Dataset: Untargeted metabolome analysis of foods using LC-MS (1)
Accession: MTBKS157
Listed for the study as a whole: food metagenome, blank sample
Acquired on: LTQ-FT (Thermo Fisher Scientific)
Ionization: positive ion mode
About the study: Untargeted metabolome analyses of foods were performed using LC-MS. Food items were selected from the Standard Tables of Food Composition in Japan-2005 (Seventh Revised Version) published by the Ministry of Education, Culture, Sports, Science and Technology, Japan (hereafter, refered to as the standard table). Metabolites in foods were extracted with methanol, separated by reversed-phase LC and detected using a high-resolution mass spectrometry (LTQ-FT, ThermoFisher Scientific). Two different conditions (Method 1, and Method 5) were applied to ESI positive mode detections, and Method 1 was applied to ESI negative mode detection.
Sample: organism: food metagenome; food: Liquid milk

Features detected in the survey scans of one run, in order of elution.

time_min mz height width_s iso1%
13.45 967.415 3.9e4 10 -
13.45 1042.966 3.8e4 7 -
13.45 1124.107 3.5e4 10 -
13.45 322.076 3.4e4 4 -
13.45 561.193 3.4e4 10 -
13.45 516.971 3.4e4 10 -
13.45 522.086 3.3e4 6 -
13.45 721.117 3.3e4 4 -
13.45 673.218 3.3e4 9 -
13.45 560.319 3.2e4 10 -
13.45 675.747 3.2e4 9 -
13.45 1127.631 3.1e4 10 -
13.45 610.564 3.1e4 10 -
13.45 205.125 3.0e4 9 -
13.45 424.928 3.0e4 9 -
13.45 563.832 3.0e4 10 -
13.45 875.944 2.9e4 9 -
13.45 1122.354 2.8e4 10 -
13.45 846.067 2.6e4 10 -
13.45 481.132 2.6e4 10 -
13.45 718.240 2.6e4 7 -
13.47 254.161 1.9e5 7 9
13.47 245.077 1.5e5 6 -
13.47 631.007 7.6e4 7 21
13.47 613.798 5.8e4 6 -
13.47 789.159 4.3e4 13 -
13.47 552.420 3.9e4 13 -
13.47 286.103 3.6e4 6 -
13.47 1380.985 3.1e4 10 -
13.47 424.938 3.1e4 12 -
13.47 435.977 3.0e4 9 -
13.47 671.640 2.8e4 7 88
13.49 322.077 1.2e5 6 -
13.49 230.990 8.3e4 9 -
13.49 599.057 2.6e4 12 31
13.54 409.019 4.2e4 18 -
13.62 780.088 3.6e4 28 -
13.65 931.185 3.0e4 80 -
13.79 738.151 4.0e4 12 27
13.79 930.179 3.9e4 46 -
13.96 218.139 4.2e4 20 -
13.99 218.138 2.7e4 29 -
14.10 474.218 8.2e4 12 18
14.10 687.245 3.0e4 189 20
14.19 685.217 3.3e4 180 27
14.22 365.105 7.1e4 115 -
14.22 382.083 3.3e4 99 -
14.22 325.113 3.2e4 55 15
14.25 708.225 5.4e4 123 -
14.33 723.193 3.9e5 78 20
14.33 707.220 2.6e5 118 -
14.33 441.100 3.0e4 126 15
14.36 381.079 3.3e5 97 -
14.36 703.270 3.7e4 80 24
14.36 783.217 2.8e4 86 31
14.39 360.150 1.7e5 99 -
14.45 702.265 1.6e5 88 -
14.45 686.243 1.4e5 185 -
14.45 667.229 5.6e4 189 -
14.65 474.218 4.9e4 23 20
14.74 325.113 2.8e4 242 -
15.65 738.151 5.8e4 8 31
17.74 738.151 5.2e4 26 -
18.69 589.069 7.4e4 9 19
18.69 588.061 6.5e4 9 -
18.69 931.184 3.2e4 9 33
18.72 234.060 3.4e4 8 -
18.75 437.972 2.3e5 8 -
18.75 631.006 1.2e5 7 18
18.75 438.980 1.2e5 12 13
18.75 606.000 8.6e4 5 35
18.75 193.034 8.3e4 6 -
18.75 193.033 7.0e4 7 -
18.77 511.151 9.6e4 10 18
18.77 210.062 3.6e4 6 -
18.77 337.064 3.1e4 5 -
18.77 721.117 3.0e4 5 -
18.77 690.536 2.7e4 12 -
18.77 613.807 2.7e4 16 -
18.77 377.057 2.6e4 6 -
18.80 587.192 6.2e4 7 16
18.83 322.076 8.6e4 8 -
18.83 409.019 3.6e4 18 13
18.86 268.104 3.4e4 9 -
18.88 524.197 9.1e4 9 19
18.92 672.175 4.4e4 9 21
18.92 330.059 3.2e4 11 10
18.98 474.218 6.8e4 14 18
18.98 588.061 5.7e4 12 -
19.21 381.079 3.7e4 130 -
19.24 685.238 2.4e5 85 23
19.24 667.229 2.6e4 102 28
19.31 707.220 7.1e4 154 25
19.31 723.194 4.8e4 156 26
19.37 702.265 7.8e4 140 24
19.88 474.217 9.7e4 18 18
20.18 738.150 2.6e4 16 28
21.90 254.161 9.7e4 29 10
28.12 461.210 3.7e4 24 19
28.16 220.118 6.3e4 24 9
28.16 220.117 3.4e4 24 17
28.63 671.640 5.1e4 12 95
29.63 232.154 4.7e4 25 13
30.11 806.872 3.1e4 10 61
30.50 621.050 4.8e4 12 4
30.50 620.799 4.4e4 12 82
31.80 854.052 1.6e5 12 137
31.80 641.042 3.8e4 12 5
31.80 640.791 3.3e4 14 76
32.10 298.097 3.3e4 16 9
32.26 724.079 3.6e4 12 11
32.30 593.521 2.9e4 14 -
32.34 614.690 4.1e4 14 7
32.34 614.890 3.5e4 12 -
32.34 614.489 2.8e4 14 15
32.62 413.141 6.8e4 12 14
33.12 466.513 6.1e4 14 35
33.12 466.764 4.8e4 14 -
33.12 621.682 2.9e4 11 81
33.39 660.806 5.0e4 15 3
33.42 660.305 1.7e5 15 6
33.42 660.055 1.2e5 15 98
33.42 442.727 6.0e4 13 43
33.46 524.303 5.2e4 25 -
33.46 524.504 3.8e4 25 -
33.46 524.103 3.5e4 25 -
33.49 655.127 3.0e4 30 7
33.53 590.889 3.3e5 14 3
33.53 591.089 2.6e5 14 1
33.53 738.358 2.6e5 12 6
33.53 590.689 2.0e5 14 16
33.53 591.290 1.5e5 14 -
33.53 738.860 9.4e4 12 4
33.56 738.109 1.3e5 12 136
33.56 591.491 6.2e4 14 -
34.05 659.828 3.3e4 12 99
34.09 660.078 4.6e4 14 5
34.33 570.578 2.6e4 12 -
34.41 736.087 6.8e4 11 49
34.41 735.836 4.5e4 11 127
34.55 506.692 1.0e5 11 -
34.55 506.492 6.7e4 13 4
34.55 506.893 5.8e4 15 -
34.55 632.863 5.0e4 13 108
34.59 633.113 6.4e4 13 -
34.62 928.968 8.5e4 16 5
34.62 796.402 7.8e4 13 2
34.62 796.545 7.5e4 13 -
34.62 929.302 6.4e4 13 -
34.62 796.688 5.9e4 16 -
34.62 928.801 4.8e4 16 183
34.62 796.259 4.0e4 16 10
34.62 796.832 3.3e4 14 -
34.82 905.494 6.0e4 11 40
34.82 453.250 3.0e4 11 37
34.97 557.904 6.3e4 14 -
34.97 558.105 5.0e4 14 -
34.97 557.704 3.6e4 14 18
34.97 696.878 2.6e4 14 138
35.00 697.128 4.3e4 16 -
35.00 558.305 3.1e4 14 -
35.06 616.603 2.4e5 13 -
35.06 698.942 4.9e4 11 -
35.09 492.882 3.6e5 15 4
35.09 493.283 3.0e5 15 -
35.09 493.484 1.4e5 13 -
35.09 820.800 8.7e4 15 142
35.09 493.685 5.7e4 15 -
35.09 699.144 4.5e4 9 -
35.09 699.344 3.0e4 9 -
35.19 682.348 3.0e5 10 -
35.19 908.462 8.1e4 12 170
35.33 705.856 2.6e4 11 47
35.40 918.929 9.4e4 13 5
35.40 918.678 8.4e4 13 66
35.44 918.428 5.0e4 13 60
35.48 827.610 1.8e5 10 3
35.48 827.410 1.5e5 10 7
35.48 827.811 1.4e5 10 1
35.48 828.012 7.7e4 10 -
35.48 827.210 6.5e4 10 49
35.51 818.731 2.1e5 10 134
35.54 706.837 2.9e5 12 -
35.54 941.114 4.3e4 12 174
35.61 559.565 4.4e4 12 47
35.61 559.815 4.4e4 12 -
35.64 836.738 1.4e5 12 125
35.64 875.078 3.1e4 12 123
35.71 670.096 3.6e4 10 -
35.71 636.643 3.2e4 17 94
35.71 536.278 3.0e4 10 -
35.71 1006.236 2.8e4 10 -
35.71 1005.987 2.7e4 10 83
35.75 843.603 9.9e4 13 7
35.75 843.804 8.7e4 10 -
35.75 843.403 8.2e4 13 12
35.75 844.005 5.2e4 10 -
35.75 1054.254 4.9e4 10 16
35.75 1054.004 4.4e4 13 90
35.75 843.203 3.5e4 10 73
35.78 630.719 2.6e4 13 -
35.78 812.452 2.6e4 13 49
35.85 727.839 9.5e4 11 5
35.89 582.473 5.8e4 13 -
35.89 727.588 5.8e4 11 134
35.89 582.673 4.1e4 13 -
35.89 728.340 3.9e4 11 -
35.89 582.272 3.6e4 11 15
35.89 582.874 2.9e4 11 -
35.93 550.573 2.6e4 13 -
36.04 893.666 1.8e5 11 5
36.04 246.170 1.7e5 24 10
36.04 1026.228 2.8e4 13 16
36.07 893.415 1.9e5 11 55
36.07 893.166 9.7e4 11 60
36.07 715.135 3.1e4 11 -
36.07 785.798 3.1e4 11 -
36.07 785.998 2.8e4 11 -
36.11 642.071 4.8e4 17 -
36.11 641.820 2.9e4 19 126
36.17 246.170 7.4e4 14 -
36.17 578.984 6.6e4 13 78
36.17 871.659 6.2e4 13 56
36.17 871.408 3.7e4 8 142
36.17 434.490 3.0e4 10 48
36.25 843.603 1.0e5 10 -
36.25 843.403 8.8e4 10 -
36.25 843.804 7.0e4 10 -
36.25 552.814 5.2e4 12 -
36.25 843.203 3.9e4 10 50
36.25 844.004 3.8e4 12 -
36.25 1054.253 3.8e4 10 14
36.28 552.563 4.3e4 14 72
36.28 1054.004 3.2e4 10 105
36.40 599.266 2.8e4 14 47
36.43 698.366 4.5e4 10 50
36.43 600.040 3.9e4 12 87
36.43 618.080 3.2e4 12 -
36.43 618.331 2.9e4 12 -
36.54 430.943 4.0e4 11 68
36.58 1026.227 2.7e4 11 -
36.62 1002.237 2.0e5 11 7
36.62 1001.987 1.6e5 11 80
36.62 384.724 8.0e4 14 38
36.65 801.990 1.6e5 11 -
36.65 802.191 1.4e5 11 -
36.65 801.790 1.3e5 11 11
36.65 1001.737 7.7e4 11 89
36.65 801.590 6.4e4 11 48
36.65 802.392 6.0e4 11 -
36.69 769.687 3.7e4 16 134
36.81 693.827 3.5e4 11 64
36.85 782.368 4.0e4 11 48
36.85 696.759 3.9e4 13 -
36.85 642.346 3.3e4 13 28
36.85 782.118 3.0e4 11 116
36.88 696.157 1.6e5 13 -
36.88 696.357 1.4e5 13 -
36.88 696.558 8.7e4 13 -
36.88 695.957 7.8e4 13 15
36.88 884.648 6.3e4 11 -
36.88 884.448 4.9e4 11 19
36.88 884.849 4.8e4 11 -
36.88 737.208 4.5e4 11 86
36.88 869.945 4.4e4 13 68
36.88 737.375 4.3e4 13 -
36.88 870.196 4.2e4 13 -
36.92 633.292 5.2e4 11 84
36.92 764.609 4.2e4 11 14
36.92 885.049 3.5e4 13 -
36.96 553.517 3.4e4 33 -
36.99 553.717 5.7e4 31 -
36.99 553.918 4.3e4 33 -
37.03 817.984 5.4e4 11 -
37.07 1022.228 1.1e5 13 9
37.07 1021.978 8.7e4 13 96
37.07 817.784 4.7e4 11 10
37.07 1021.728 4.3e4 13 96
37.07 818.185 3.3e4 13 -
37.07 712.582 3.2e4 11 45
37.07 712.833 2.9e4 11 -
37.11 405.729 3.0e4 16 57
37.18 416.892 4.5e4 13 59
37.18 1002.484 2.7e4 11 -
37.25 958.950 2.9e4 13 99
37.33 570.528 3.1e4 13 -
37.36 638.072 1.7e5 11 5
37.36 637.821 1.2e5 11 102
37.36 638.573 4.6e4 11 -
37.36 760.034 4.0e4 13 133
37.36 717.615 3.4e4 13 44
37.36 570.779 2.7e4 13 -
37.40 974.213 2.9e4 11 -
37.43 700.031 4.5e4 10 108
37.43 688.334 4.3e4 13 50
37.43 688.083 3.0e4 13 116
37.47 596.040 2.5e5 10 86
37.47 950.222 3.3e4 10 -
37.50 596.291 3.0e5 10 5
37.50 596.792 9.4e4 10 -
37.50 794.385 7.2e4 10 136
37.50 733.810 3.7e4 15 73
37.50 464.909 3.2e4 13 56
37.50 949.973 2.7e4 10 80
37.57 1021.978 1.1e5 14 104
37.57 1021.729 4.9e4 14 -
37.57 670.785 2.9e4 13 66
37.61 637.821 2.1e5 11 97
37.61 1022.228 1.3e5 11 7
37.61 1022.730 5.5e4 11 -
37.61 817.984 5.1e4 14 7
37.61 818.185 4.6e4 9 -
37.61 817.784 4.5e4 14 12
37.65 638.071 3.1e5 11 3
37.65 638.573 8.7e4 11 -
37.65 850.093 4.4e4 11 103
37.69 431.226 2.6e4 14 -
37.73 804.081 2.8e4 9 -
37.83 565.282 2.1e5 10 3
37.83 565.031 1.8e5 10 65
37.83 753.039 1.7e5 10 121
37.83 565.784 4.5e4 13 -
37.90 693.716 1.5e5 10 113
37.97 546.316 8.5e4 13 -
37.97 546.065 7.3e4 13 64
37.97 727.751 3.2e4 13 122
38.01 812.726 2.8e4 13 149
38.05 739.346 2.9e4 11 97
38.15 736.371 7.8e4 13 7
38.15 736.571 7.5e4 13 -
38.15 736.772 5.4e4 13 -
38.15 920.212 4.3e4 11 66
38.15 736.169 3.9e4 13 33
38.15 920.463 3.5e4 11 -
38.19 736.972 2.9e4 13 -
38.19 448.914 2.7e4 9 -
38.26 586.056 6.7e4 11 -
38.26 585.806 5.4e4 11 70
38.37 410.252 4.2e4 13 48
38.41 449.915 1.0e5 17 70
38.41 970.214 9.9e4 13 7
38.41 969.962 9.7e4 11 64
38.41 970.715 4.1e4 11 -
38.41 969.713 4.1e4 13 -
38.48 596.537 4.7e4 11 -
38.48 596.287 3.7e4 11 100
38.55 753.040 3.9e4 11 121
38.55 659.947 3.7e4 11 118
38.59 575.853 5.1e4 13 54
38.59 715.673 5.0e4 17 126
38.66 815.739 2.7e4 13 78
38.70 651.322 3.1e4 11 102
38.77 869.473 8.1e4 15 39
38.84 554.771 1.1e5 21 49
38.87 899.849 3.6e4 10 -
38.87 900.050 2.6e4 10 -
38.91 708.326 3.0e4 10 55
38.91 989.955 2.7e4 8 18
38.94 598.799 1.2e5 10 -
38.94 598.548 8.9e4 10 75
38.94 797.729 5.9e4 10 135
38.98 816.619 6.2e4 8 -
38.98 816.418 5.5e4 10 9
38.98 816.819 4.7e4 8 -
38.98 599.300 3.7e4 10 -
39.02 602.282 4.0e4 10 83
39.08 821.041 1.4e5 9 163
39.08 626.377 1.2e5 11 62
39.08 616.283 1.2e5 9 -
39.08 616.033 9.5e4 9 104
39.08 485.763 3.6e4 14 53
39.11 417.920 2.7e5 11 58
39.11 683.686 1.5e5 9 109
39.17 830.903 3.7e4 12 76
39.17 869.810 3.2e4 21 -
39.17 870.062 2.9e4 19 -
39.21 993.926 6.7e4 19 -
39.21 994.356 4.8e4 19 -
39.21 644.969 4.6e4 12 91
39.21 869.937 3.9e4 16 -
39.21 994.499 2.9e4 17 -
39.24 994.069 6.8e4 19 -
39.24 993.784 5.0e4 19 13
39.24 771.905 3.8e4 13 77
39.28 878.023 7.9e4 11 -
39.28 994.211 5.8e4 23 -
39.28 768.271 2.9e4 11 74
39.28 993.639 2.6e4 16 79
39.31 1024.192 9.7e4 11 109
39.31 878.310 7.6e4 13 -
39.31 878.167 7.2e4 13 -
39.31 878.454 5.2e4 13 -
39.31 1024.026 5.1e4 11 245
39.31 768.521 5.0e4 11 -
39.31 768.646 3.1e4 13 -
39.31 768.396 3.0e4 13 -
39.35 877.881 3.9e4 13 -
39.42 856.941 2.7e4 11 104
39.46 870.431 2.8e4 11 75
39.49 1005.494 4.7e4 22 -
